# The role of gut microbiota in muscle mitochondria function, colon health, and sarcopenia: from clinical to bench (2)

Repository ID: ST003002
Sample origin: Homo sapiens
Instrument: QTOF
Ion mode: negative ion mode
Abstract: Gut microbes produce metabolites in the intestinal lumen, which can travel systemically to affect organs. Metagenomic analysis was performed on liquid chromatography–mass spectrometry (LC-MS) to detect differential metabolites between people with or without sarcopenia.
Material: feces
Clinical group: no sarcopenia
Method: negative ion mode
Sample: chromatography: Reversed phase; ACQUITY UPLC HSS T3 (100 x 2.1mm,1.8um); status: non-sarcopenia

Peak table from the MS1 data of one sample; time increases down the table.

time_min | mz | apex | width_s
2.41 | 271.912 | 6.0e2 | 3
2.41 | 167.033 | 5.9e2 | 3
2.42 | 166.866 | 4.1e2 | 15
2.42 | 203.832 | 2.7e2 | 9
2.43 | 178.834 | 9.9e2 | 178
2.43 | 208.065 | 7.5e2 | 4
2.43 | 187.061 | 4.2e2 | 4
2.44 | 189.077 | 6.7e2 | 3
2.44 | 1036.993 | 2.6e2 | 8
2.45 | 339.065 | 5.1e2 | 4
2.45 | 271.082 | 3.8e2 | 3
2.45 | 119.037 | 3.4e2 | 6
2.45 | 257.931 | 2.9e2 | 6
2.46 | 269.066 | 9.5e2 | 3
2.46 | 222.830 | 7.5e2 | 175
2.46 | 214.880 | 4.0e2 | 8
2.46 | 119.947 | 3.9e2 | 20
2.46 | 139.873 | 2.4e2 | 4
2.47 | 217.863 | 3.1e2 | 4
2.48 | 955.968 | 2.7e2 | 5
2.49 | 99.046 | 8.1e2 | 3
2.49 | 181.050 | 5.4e2 | 4
2.50 | 317.136 | 3.4e2 | 2
2.50 | 217.851 | 3.3e2 | 3
2.50 | 259.082 | 2.9e2 | 2
2.51 | 222.077 | 4.1e2 | 2
2.52 | 258.052 | 1.1e3 | 3
2.53 | 267.937 | 3.5e2 | 3
2.53 | 622.193 | 3.3e2 | 2
2.53 | 97.960 | 3.7e2 | 18
2.53 | 254.948 | 3.0e2 | 6
2.54 | 144.045 | 1.0e3 | 4
2.54 | 188.035 | 7.2e2 | 4
2.54 | 227.056 | 3.5e2 | 4
2.55 | 179.841 | 8.9e2 | 90
2.55 | 94.030 | 4.2e2 | 3
2.55 | 180.831 | 3.2e2 | 9
2.55 | 166.866 | 2.8e2 | 4
2.56 | 243.898 | 6.2e2 | 14
2.58 | 335.124 | 3.1e2 | 3
2.58 | 365.135 | 9.1e2 | 4
2.58 | 217.072 | 4.8e2 | 2
2.58 | 397.150 | 4.3e2 | 2
2.58 | 157.052 | 2.5e2 | 3
2.59 | 195.769 | 3.9e2 | 5
2.60 | 189.076 | 7.5e2 | 3
2.60 | 401.111 | 3.2e2 | 3
2.61 | 264.089 | 5.1e2 | 4
2.63 | 243.172 | 5.5e2 | 3
2.63 | 124.891 | 3.7e2 | 6
2.63 | 139.873 | 2.9e2 | 5
2.63 | 186.856 | 2.8e2 | 7
2.64 | 224.827 | 6.6e2 | 101
2.64 | 187.061 | 5.9e2 | 4
2.65 | 223.846 | 6.7e2 | 9
2.68 | 167.071 | 8.5e2 | 3
2.68 | 351.118 | 4.7e2 | 2
2.69 | 103.040 | 4.9e2 | 2
2.69 | 198.907 | 3.8e2 | 21
2.69 | 227.904 | 3.2e2 | 13
2.70 | 203.092 | 4.5e2 | 9
2.71 | 169.077 | 1.0e3 | 5
2.71 | 145.051 | 6.3e2 | 2
2.71 | 259.072 | 4.5e2 | 3
2.71 | 225.043 | 4.4e2 | 3
2.71 | 215.084 | 3.4e2 | 3
2.72 | 379.139 | 8.6e2 | 3
2.72 | 268.953 | 3.4e2 | 10
2.73 | 219.124 | 6.9e2 | 3
2.73 | 298.140 | 6.0e2 | 3
2.73 | 186.883 | 2.6e2 | 5
2.73 | 167.908 | 2.7e2 | 6
2.75 | 276.099 | 5.0e2 | 2
2.75 | 955.968 | 2.7e2 | 9
2.75 | 157.863 | 2.6e2 | 3
2.76 | 94.030 | 9.2e2 | 3
2.76 | 196.062 | 7.4e2 | 3
2.77 | 264.087 | 7.6e2 | 3
2.78 | 266.103 | 9.4e2 | 3
2.78 | 135.046 | 6.4e2 | 4
2.78 | 243.171 | 6.0e2 | 3
2.78 | 363.108 | 6.8e2 | 2
2.78 | 345.885 | 6.3e2 | 2
2.78 | 151.040 | 6.2e2 | 3
2.78 | 203.032 | 3.9e2 | 2
2.79 | 95.051 | 9.9e2 | 3
2.80 | 185.082 | 3.3e2 | 13
2.81 | 343.198 | 4.8e2 | 3
2.82 | 199.097 | 1.1e3 | 4
2.82 | 316.187 | 4.7e2 | 3
2.82 | 601.270 | 5.3e2 | 3
2.82 | 217.851 | 3.3e2 | 8
2.82 | 393.892 | 3.3e2 | 19
2.83 | 145.051 | 5.3e2 | 3
2.83 | 166.866 | 2.8e2 | 3
2.84 | 224.056 | 8.2e2 | 3
2.85 | 245.094 | 7.0e2 | 4
2.85 | 138.056 | 6.1e2 | 2
2.85 | 176.035 | 5.0e2 | 2
2.86 | 146.025 | 7.7e2 | 4
2.86 | 243.895 | 4.3e2 | 3
2.87 | 358.197 | 6.8e2 | 4
2.87 | 119.947 | 3.8e2 | 15
2.89 | 157.863 | 3.0e2 | 11
2.91 | 356.125 | 4.3e2 | 2
2.91 | 181.839 | 3.0e2 | 4
2.92 | 243.897 | 5.2e2 | 26
2.93 | 184.884 | 4.1e2 | 20
2.93 | 185.082 | 3.4e2 | 2
2.93 | 1036.992 | 3.2e2 | 5
2.93 | 180.831 | 2.9e2 | 3
2.94 | 299.124 | 4.3e2 | 4
2.94 | 210.900 | 3.5e2 | 8
2.94 | 344.181 | 3.2e2 | 4
2.96 | 211.061 | 9.9e2 | 3
2.96 | 151.039 | 2.6e2 | 2
2.97 | 187.098 | 4.5e2 | 49
2.97 | 241.108 | 4.4e2 | 3
2.97 | 201.077 | 6.2e2 | 2
2.99 | 254.949 | 2.8e2 | 6
3.01 | 189.858 | 4.9e2 | 138
3.01 | 213.076 | 3.6e2 | 3
3.02 | 307.085 | 9.2e2 | 5
3.02 | 93.035 | 3.8e2 | 2
3.03 | 303.031 | 1.1e3 | 3
3.03 | 241.041 | 8.8e2 | 3
3.03 | 82.071 | 6.0e2 | 2
3.03 | 137.025 | 5.8e2 | 6
3.03 | 367.170 | 4.5e2 | 2
3.03 | 389.153 | 4.4e2 | 2
3.03 | 325.957 | 3.9e2 | 3
3.03 | 344.045 | 3.5e2 | 3
3.03 | 355.046 | 2.8e2 | 2
3.04 | 347.918 | 6.7e2 | 3
3.04 | 403.935 | 3.7e2 | 2
3.06 | 137.061 | 5.9e2 | 3
3.06 | 344.182 | 5.2e2 | 3
3.06 | 243.124 | 3.5e2 | 8
3.07 | 393.892 | 3.8e2 | 19
3.07 | 311.100 | 3.0e2 | 2
3.07 | 135.046 | 4.4e2 | 2
3.07 | 287.057 | 4.3e2 | 2
3.07 | 181.839 | 4.2e2 | 16
3.07 | 119.037 | 2.6e2 | 4
3.08 | 116.050 | 7.1e2 | 3
3.08 | 185.108 | 7.1e2 | 3
3.08 | 209.046 | 6.4e2 | 3
3.08 | 265.074 | 5.4e2 | 3
3.08 | 593.149 | 5.4e2 | 2
3.08 | 245.034 | 4.9e2 | 2
3.08 | 97.066 | 4.8e2 | 4
3.08 | 314.075 | 4.4e2 | 2
3.09 | 349.047 | 4.1e2 | 2
3.09 | 97.961 | 2.8e2 | 13
3.10 | 85.066 | 3.2e2 | 5
3.11 | 158.082 | 5.5e2 | 3
3.11 | 166.866 | 3.7e2 | 19
3.12 | 109.030 | 7.0e2 | 3
3.12 | 315.876 | 4.9e2 | 3
3.12 | 157.087 | 3.7e2 | 3
3.12 | 201.113 | 9.2e2 | 5
3.12 | 213.076 | 3.8e2 | 5
3.12 | 106.043 | 2.7e2 | 2
3.14 | 214.880 | 2.7e2 | 5
3.15 | 197.903 | 5.1e2 | 117
3.15 | 111.082 | 4.6e2 | 2
3.15 | 955.969 | 3.0e2 | 3
3.16 | 363.942 | 2.6e2 | 8
3.17 | 255.088 | 9.0e2 | 3
3.17 | 411.106 | 8.0e2 | 3
3.17 | 375.129 | 7.7e2 | 2
3.17 | 438.125 | 6.2e2 | 2
3.17 | 185.108 | 4.8e2 | 2
3.17 | 217.851 | 3.8e2 | 7
3.17 | 232.975 | 3.6e2 | 22
3.17 | 269.914 | 3.0e2 | 6
3.17 | 217.108 | 3.9e2 | 3
3.17 | 91.056 | 3.2e2 | 3
3.17 | 433.113 | 3.0e2 | 2
3.18 | 254.949 | 3.5e2 | 2
3.19 | 253.108 | 3.6e2 | 2
3.19 | 184.881 | 3.1e2 | 5
3.20 | 220.061 | 7.7e2 | 3
3.20 | 983.990 | 3.2e2 | 10
3.21 | 241.117 | 6.8e2 | 2
3.21 | 331.118 | 4.8e2 | 2
3.22 | 394.114 | 4.0e2 | 2
3.22 | 363.941 | 2.4e2 | 2
3.22 | 347.123 | 4.9e2 | 7
3.22 | 367.095 | 4.0e2 | 2
3.23 | 165.056 | 3.2e2 | 2
3.24 | 231.069 | 1.1e3 | 3
3.24 | 367.173 | 9.3e2 | 2
3.24 | 343.129 | 9.1e2 | 3
3.24 | 399.162 | 6.9e2 | 2
3.24 | 437.055 | 5.1e2 | 2
3.24 | 434.078 | 4.3e2 | 2
3.24 | 236.056 | 4.2e2 | 2
3.24 | 215.092 | 3.3e2 | 13
3.24 | 97.960 | 2.9e2 | 7
3.25 | 428.076 | 8.7e2 | 3
3.25 | 234.079 | 6.4e2 | 3
3.25 | 383.139 | 5.9e2 | 2
3.25 | 506.022 | 5.7e2 | 2
3.25 | 444.016 | 5.2e2 | 2
3.25 | 414.029 | 4.8e2 | 2
3.26 | 396.129 | 6.3e2 | 3
3.26 | 369.110 | 5.9e2 | 3
3.26 | 275.113 | 5.4e2 | 3
3.27 | 158.082 | 5.6e2 | 3
3.27 | 406.011 | 5.1e2 | 3
3.27 | 357.214 | 3.5e2 | 3
3.27 | 514.892 | 3.4e2 | 5
3.27 | 425.019 | 3.2e2 | 3
3.27 | 203.093 | 6.0e2 | 3
3.27 | 440.985 | 3.0e2 | 2
3.29 | 227.129 | 5.4e2 | 4
3.29 | 330.202 | 4.4e2 | 2
3.30 | 181.839 | 3.1e2 | 4
3.31 | 243.897 | 5.4e2 | 44
3.31 | 173.013 | 2.6e2 | 4
3.32 | 291.988 | 3.8e2 | 14
3.32 | 170.884 | 6.7e2 | 15
3.32 | 145.862 | 4.0e2 | 24
3.32 | 269.951 | 2.9e2 | 2
3.32 | 243.124 | 2.5e2 | 4
3.33 | 137.025 | 5.5e2 | 3
3.34 | 159.066 | 1.0e3 | 3
3.36 | 152.036 | 1.1e3 | 3
3.36 | 106.043 | 8.4e2 | 2
3.36 | 335.925 | 6.1e2 | 2
3.36 | 111.046 | 5.0e2 | 3
3.36 | 372.213 | 3.7e2 | 2
3.36 | 315.875 | 8.8e2 | 3
3.36 | 151.040 | 8.5e2 | 3
3.36 | 419.133 | 6.4e2 | 6
3.36 | 257.130 | 5.6e2 | 2
3.36 | 109.030 | 4.9e2 | 3
3.37 | 388.001 | 8.9e2 | 3
3.37 | 345.109 | 7.2e2 | 3
3.39 | 199.098 | 6.7e2 | 15
3.39 | 221.046 | 4.8e2 | 2
3.40 | 299.149 | 1.1e3 | 3
3.40 | 397.003 | 9.2e2 | 3
3.40 | 115.041 | 4.0e2 | 5
3.41 | 395.007 | 1.1e3 | 2
3.41 | 457.025 | 8.0e2 | 3
3.41 | 455.027 | 7.6e2 | 3
3.41 | 494.970 | 5.0e2 | 2
3.41 | 523.866 | 4.8e2 | 2
3.41 | 492.974 | 4.5e2 | 2
3.41 | 241.108 | 3.3e2 | 3
3.41 | 269.914 | 2.8e2 | 7
3.41 | 157.863 | 2.7e2 | 10
3.42 | 275.103 | 8.7e2 | 3
3.42 | 296.617 | 8.3e2 | 3
3.42 | 131.071 | 7.7e2 | 9
3.42 | 372.214 | 5.8e2 | 3
3.42 | 239.059 | 4.5e2 | 2
3.43 | 254.948 | 3.2e2 | 7
3.44 | 1036.992 | 2.8e2 | 5
3.44 | 394.115 | 2.5e2 | 2
3.45 | 589.210 | 4.4e2 | 2
3.45 | 616.230 | 3.8e2 | 2
3.45 | 173.081 | 3.6e2 | 12
3.45 | 129.056 | 3.3e2 | 9
3.46 | 182.083 | 3.2e2 | 3
3.47 | 355.048 | 6.7e2 | 4
3.47 | 247.118 | 5.5e2 | 4
3.47 | 983.990 | 2.6e2 | 7
3.48 | 171.066 | 4.4e2 | 5
3.48 | 184.883 | 3.8e2 | 13
3.49 | 514.892 | 2.7e2 | 8
3.50 | 288.088 | 7.4e2 | 3
3.50 | 291.989 | 2.7e2 | 5
3.51 | 373.176 | 5.1e2 | 2
3.51 | 369.886 | 3.3e2 | 4
3.51 | 371.884 | 3.2e2 | 4
3.51 | 184.880 | 2.9e2 | 5
3.51 | 232.974 | 2.8e2 | 5
3.52 | 131.038 | 1.0e3 | 3
3.52 | 350.892 | 7.3e2 | 2
3.52 | 309.999 | 6.1e2 | 2
3.52 | 341.087 | 5.5e2 | 2
3.52 | 352.888 | 5.3e2 | 2
3.52 | 128.051 | 4.9e2 | 2
3.53 | 404.082 | 7.9e2 | 2
3.53 | 116.050 | 5.6e2 | 2
3.53 | 172.040 | 4.7e2 | 2
3.53 | 275.028 | 4.6e2 | 2
3.53 | 225.114 | 2.9e2 | 2
3.54 | 127.077 | 4.5e2 | 8
3.54 | 232.561 | 4.4e2 | 6
3.54 | 526.155 | 3.6e2 | 2
3.54 | 363.942 | 2.9e2 | 5
3.55 | 215.092 | 6.0e2 | 3
3.56 | 229.144 | 1.1e3 | 3
3.56 | 285.103 | 4.6e2 | 2
3.56 | 206.082 | 1.1e3 | 3
3.56 | 649.248 | 9.6e2 | 3
3.56 | 256.065 | 7.0e2 | 3
3.56 | 323.901 | 5.4e2 | 18
3.57 | 278.103 | 4.2e2 | 2
3.58 | 321.905 | 7.8e2 | 4
3.58 | 283.931 | 4.5e2 | 2
3.58 | 119.037 | 4.3e2 | 34
3.58 | 89.007 | 3.9e2 | 10
3.59 | 227.129 | 3.1e2 | 4
3.60 | 285.929 | 9.9e2 | 20
3.60 | 192.958 | 7.1e2 | 31
3.60 | 444.187 | 7.0e2 | 2
3.60 | 417.168 | 5.7e2 | 3
3.60 | 298.128 | 5.3e2 | 2
3.60 | 381.191 | 4.1e2 | 2
3.61 | 281.248 | 2.6e2 | 5
3.61 | 181.839 | 3.3e2 | 25
3.62 | 287.925 | 6.2e2 | 20
3.62 | 214.108 | 5.1e2 | 2
3.62 | 361.140 | 4.3e2 | 2
3.64 | 171.066 | 3.2e2 | 7
3.64 | 358.196 | 3.1e2 | 2
3.65 | 269.952 | 7.0e2 | 22
3.65 | 203.886 | 3.9e2 | 18
3.65 | 245.894 | 3.2e2 | 7
3.66 | 107.051 | 3.9e2 | 2
3.66 | 359.120 | 3.2e2 | 4
3.66 | 325.897 | 4.6e2 | 3
3.66 | 327.894 | 3.6e2 | 2
3.66 | 514.890 | 3.3e2 | 2
3.66 | 1036.992 | 3.1e2 | 11
3.67 | 259.145 | 6.8e2 | 3
3.67 | 357.122 | 6.6e2 | 3
3.67 | 330.134 | 6.4e2 | 4
3.67 | 384.141 | 5.5e2 | 2
3.67 | 393.129 | 4.7e2 | 5
3.67 | 184.884 | 3.9e2 | 6
3.68 | 271.948 | 5.0e2 | 23
3.69 | 198.907 | 4.7e2 | 49
3.69 | 97.960 | 3.7e2 | 5
3.70 | 209.082 | 7.0e2 | 3
3.71 | 99.082 | 6.8e2 | 30
3.71 | 181.087 | 4.3e2 | 3
3.72 | 261.578 | 4.8e2 | 3
3.72 | 253.828 | 2.7e2 | 2
3.73 | 159.067 | 4.1e2 | 3
3.74 | 197.903 | 4.9e2 | 39
3.74 | 184.880 | 3.8e2 | 4
3.74 | 281.248 | 3.2e2 | 4
3.75 | 166.866 | 4.6e2 | 38
3.76 | 468.245 | 3.8e2 | 2
3.76 | 111.082 | 6.3e2 | 2
3.76 | 261.134 | 4.3e2 | 6
3.77 | 141.017 | 5.9e2 | 40
3.77 | 311.150 | 3.9e2 | 3
3.78 | 194.956 | 3.7e2 | 10
3.79 | 377.171 | 6.9e2 | 2
3.79 | 199.761 | 2.7e2 | 4
3.80 | 245.895 | 2.6e2 | 5
3.81 | 119.947 | 4.4e2 | 32
3.82 | 209.949 | 8.9e2 | 23
3.82 | 195.933 | 5.9e2 | 48
3.82 | 258.819 | 4.8e2 | 27
3.82 | 229.107 | 4.1e2 | 5
3.84 | 220.846 | 4.7e2 | 81
3.84 | 225.112 | 4.3e2 | 5
3.84 | 981.015 | 3.9e2 | 198
3.84 | 281.247 | 3.3e2 | 5
3.85 | 544.257 | 6.7e2 | 3
3.85 | 217.851 | 4.4e2 | 29
3.85 | 393.893 | 3.5e2 | 36
3.86 | 271.625 | 4.3e2 | 3
3.86 | 319.131 | 3.3e2 | 2
3.86 | 285.171 | 3.1e2 | 4
3.86 | 227.129 | 5.9e2 | 3
3.87 | 331.122 | 6.7e2 | 4
3.87 | 525.232 | 5.4e2 | 2
3.87 | 527.204 | 4.9e2 | 4
3.87 | 203.129 | 4.5e2 | 5
3.87 | 231.123 | 2.9e2 | 7
3.88 | 554.222 | 4.6e2 | 3
3.88 | 473.216 | 3.6e2 | 4
3.89 | 491.227 | 5.4e2 | 3
3.89 | 256.822 | 3.0e2 | 4
3.90 | 305.150 | 3.6e2 | 2
3.91 | 1036.993 | 2.8e2 | 9
3.92 | 385.908 | 7.9e2 | 6
3.92 | 343.082 | 6.1e2 | 3
3.92 | 349.941 | 5.9e2 | 6
3.93 | 265.998 | 9.6e2 | 3
3.93 | 225.011 | 5.2e2 | 3
3.93 | 300.971 | 3.7e2 | 2
3.94 | 323.901 | 6.4e2 | 5
3.94 | 535.127 | 6.4e2 | 2
3.94 | 474.024 | 5.9e2 | 2
3.94 | 290.928 | 5.8e2 | 3
3.94 | 92.027 | 5.5e2 | 3
3.94 | 467.033 | 5.4e2 | 2
3.94 | 238.980 | 4.3e2 | 3
3.94 | 327.812 | 3.9e2 | 2
3.94 | 387.905 | 3.7e2 | 5
